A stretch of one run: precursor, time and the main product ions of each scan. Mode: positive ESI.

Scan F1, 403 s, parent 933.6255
496.3392 100
497.3451 26
184.0728 13
104.1079 7
498.3503 4

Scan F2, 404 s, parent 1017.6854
184.0731 100
496.3367 100
522.3549 81
438.2967 54
497.3419 48
518.3206 40
523.3555 29
1017.6859 26
104.1070 22
519.3296 18
439.3019 13
480.3131 10
459.2520 7
618.2396 6
185.0748 6
498.3445 6
1014.6533 6
460.2468 6
524.3600 5
520.3416 5
504.3409 5
679.3893 5
198.0870 4
339.2785 4
1015.6644 4
536.3643 4
544.3373 4
266.2783 4
505.3527 3
1013.6348 3
335.2593 3
440.3082 3
547.3416 3
538.3752 3

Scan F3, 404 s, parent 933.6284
496.3385 100
497.3415 29
184.0722 15
104.1066 7
478.3300 3
498.3419 3

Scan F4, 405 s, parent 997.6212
518.3242 100
184.0730 70
496.3430 67
522.3527 64
497.3454 38
519.3257 23
498.3433 21
523.3745 18
520.3283 12
339.2917 10
522.2988 9
480.3090 8
438.2995 8
104.1041 8
459.2505 7
502.2939 7
440.3195 6
994.6638 6
993.6777 6
995.6343 6
599.4374 6
185.0750 6
376.2944 5
460.2787 5
215.1155 5
389.3159 5
633.4952 5
145.9986 5
419.2688 5
399.2283 5
184.0428 5
360.0935 5
521.3569 5

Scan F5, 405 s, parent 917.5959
480.3068 100
438.2969 50
339.2904 35
481.3118 29
462.2969 19
439.3024 11
340.2918 11
482.3061 7
463.2994 7
419.2523 5
420.2842 4
545.3480 4
544.3317 4
440.3039 3
198.0530 3

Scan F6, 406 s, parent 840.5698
544.3367 100
485.2623 30
545.3429 23
146.9809 9
486.2694 7
104.1086 7
518.3162 3

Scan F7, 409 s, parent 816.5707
544.3347 100
485.2621 38
104.1064 36
545.3409 33
184.0729 10
486.2647 8
546.3417 5
518.3184 5

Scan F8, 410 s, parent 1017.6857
522.3543 100
496.3342 93
104.1083 27
544.3380 25
1017.6949 23
523.3528 21
184.0766 21
497.3442 21
438.2972 15
524.3643 14
86.0974 11
478.3402 5
526.3616 5
545.3350 5
486.2609 5
498.3494 4
186.0830 4
155.0783 4

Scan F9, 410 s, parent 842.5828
544.3370 100
485.2645 41
545.3396 35
104.1061 34
486.2634 8
522.3550 7
546.3391 7
105.1115 5
184.0713 4

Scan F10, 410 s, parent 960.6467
522.3536 100
523.3568 37
184.0726 15
104.1074 15
524.3520 8
544.3278 6
504.3440 4
523.3004 4
297.2453 3
522.2654 3
339.2899 3
107.0875 3
105.1125 3

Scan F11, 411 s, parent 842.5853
544.3340 100
545.3375 34
485.2629 28
104.1068 21
546.3414 7
486.2681 7

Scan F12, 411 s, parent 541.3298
485.2640 100
104.1063 50
486.2670 8
146.9818 7
339.2870 6
86.0969 4

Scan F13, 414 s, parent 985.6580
522.3535 100
523.3594 30
464.3100 27
184.0700 7
524.3650 6
104.1077 6
341.3022 6
523.2993 4
185.0767 3

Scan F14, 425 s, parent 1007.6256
341.3039 100
482.3254 51
342.3080 21
483.3332 12
526.3140 8
233.1620 4
527.3092 4
480.3033 4
216.0601 4

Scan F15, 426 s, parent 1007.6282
341.3024 100
482.3246 34
483.3214 12
106.0496 10
342.3130 9
341.2327 7
480.2931 7
315.2095 6
526.3014 5
235.1619 5
484.3315 5
464.3039 5
633.2451 4
534.3555 4
401.3285 4
104.1118 4
493.3275 4
631.1612 4
293.0950 4
342.2805 4

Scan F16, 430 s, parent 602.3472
313.1519 100
314.1579 41
184.0676 13
145.1047 10
299.1348 10
185.0766 8
341.3022 7
319.2218 7
123.0484 7
417.3278 6
155.0131 6
104.9894 6
111.1187 6
161.1304 6
211.1214 6
363.3473 5
173.0780 5
204.0551 5
104.0844 5
123.1193 5
213.8908 5
285.1602 5
109.1019 5
312.0131 5
361.2540 5
301.1363 5

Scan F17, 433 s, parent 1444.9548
482.3226 100
483.3271 25
963.6407 18
964.6365 8
504.3061 4
483.2834 4
341.3186 4
484.3261 4

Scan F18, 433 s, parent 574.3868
184.0726 100
104.1050 19
574.3810 12
185.0730 6
161.0636 3

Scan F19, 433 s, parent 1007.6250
524.3678 100
184.0736 89
482.3218 51
525.3719 26
526.2919 17
341.3019 14
483.3240 11
185.0769 10
464.3135 8
526.3745 7
527.2916 6
524.2995 5
504.3035 4
465.3095 4
484.3264 3
482.2587 3
84.0817 3

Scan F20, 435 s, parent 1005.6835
524.3713 100
184.0731 92
525.3710 25
482.3232 18
341.3091 8
526.2916 7
483.3203 5
546.3511 4
526.3743 4
482.2655 3

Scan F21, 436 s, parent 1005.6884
524.3717 100
184.0736 85
525.3657 27
482.3326 18
526.2868 14
104.1098 9
185.0774 9
341.3005 7
522.3479 6
483.3238 5
465.3180 5
104.0932 4
343.3118 4
527.2940 4
484.3171 4
504.3045 4
464.3083 4
186.0673 4
523.1349 4
524.2732 4
526.3726 3
617.3784 3
203.1037 3
342.3061 3
520.3421 3

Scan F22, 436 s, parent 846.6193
546.3557 100
547.3558 35
487.2805 28
146.9847 12
488.2800 12
184.0756 11
546.2760 9
548.3694 9
341.3011 8
261.1558 4
230.1870 4
503.6942 4
205.0910 4
505.3070 4
547.0449 4
458.3122 3

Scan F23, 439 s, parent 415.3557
151.0763 100
191.1065 45
123.0762 16
152.0769 10
95.0866 8
177.0877 6
176.0839 5
173.0937 5
111.0494 4
135.0808 4
172.0895 4
190.0930 4
148.0605 4
178.0947 4
161.0652 3
138.1014 3

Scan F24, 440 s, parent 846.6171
546.3517 100
104.1079 42
487.2772 31
547.3552 26
488.2821 8
548.3596 7

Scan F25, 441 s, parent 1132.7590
524.3712 100
525.3759 39
104.1065 18
546.3527 10
184.0735 6
526.3810 5
547.3461 5

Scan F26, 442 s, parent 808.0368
546.3500 100
547.3519 21
184.0708 19
104.1087 13
524.3743 10
487.2858 8
548.3631 6
247.1676 5
546.2616 5
370.2206 5
110.0304 5
333.1963 5
312.1999 4

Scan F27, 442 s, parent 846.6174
546.3508 100
547.3549 29
487.2778 28
104.1060 25
488.2729 6
548.3545 5
524.3725 5

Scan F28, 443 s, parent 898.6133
546.3515 100
547.3549 25
487.2786 17
104.1069 16
548.3580 5
488.2792 5

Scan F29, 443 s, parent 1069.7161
546.3586 100
1069.7241 61
524.3740 24
547.3660 18
525.3766 9
105.1112 9
547.3147 8
646.2741 8
548.3625 7
303.1469 6
467.3261 6
549.3587 6
526.3575 5
104.1019 5
104.0814 5

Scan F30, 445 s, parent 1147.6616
524.3680 100
525.3746 35
526.3679 10
184.0712 10
546.3400 7
527.3699 4
507.3535 3
506.3288 3
156.0838 3
525.2950 3

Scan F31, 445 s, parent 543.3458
487.2783 100
104.1064 41
488.2820 8
146.9804 7
341.3068 4

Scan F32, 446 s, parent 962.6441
524.3748 100
525.3643 24
184.0725 16
546.3468 14
496.3328 12
104.1104 9
260.0580 6
466.3052 6
322.0175 5
104.0768 5
698.3171 4
294.3139 4

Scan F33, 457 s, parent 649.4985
321.2382 100
322.2461 23
351.2496 17
352.2508 5
319.2287 3

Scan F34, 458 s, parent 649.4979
321.2396 100
322.2418 16
351.2666 12
352.2550 6
153.0170 5
321.2813 5
323.2502 5
86.0970 4
283.1375 4
455.3503 4
95.0847 4
129.1029 4
296.2213 4
469.3071 4
151.1435 3
209.1359 3
621.3342 3
188.1658 3

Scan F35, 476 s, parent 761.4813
184.0731 100
761.4839 54
377.2680 14
403.2816 11
185.0744 6
378.2681 6
404.2842 6
664.4304 3

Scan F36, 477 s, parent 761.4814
184.0733 100
761.4839 45
377.2651 13
403.2831 11
404.2850 7
378.2706 5
185.0756 3

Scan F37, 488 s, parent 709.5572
353.2655 100
379.2818 77
377.2655 41
354.2691 22
380.2858 22
378.2701 12
351.2292 7
184.0754 4
381.2882 3

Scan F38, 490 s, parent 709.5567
353.2648 100
379.2805 76
354.2680 19
380.2842 18
377.2635 7

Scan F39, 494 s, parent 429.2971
120.0812 100
121.0840 14
166.0851 11
149.0585 9
81.0460 7
261.0902 6
167.0867 6
86.0269 5
93.0717 5
221.1187 5
131.0472 5
247.2280 5
135.1230 5
207.1503 5

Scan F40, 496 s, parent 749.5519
393.2589 100
379.2796 43
184.0716 31
394.2619 27
377.2631 6
380.2866 5
606.5513 4
185.0742 3
395.2589 3
183.1232 3
103.0728 3

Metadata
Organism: Mus musculus
Mass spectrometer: maXis
Sample: background: antibiotic treated (ampicillin, vancomycin, neomycin, metronidazole); extract: methanol-water (7:3); treatment: gavage of Taurocholic acid; health: healthy; material: colon; method: C18 reverse phase, ESI positive, maXis Impact HD
Data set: Antibiotic Mice All Tissue
Accession: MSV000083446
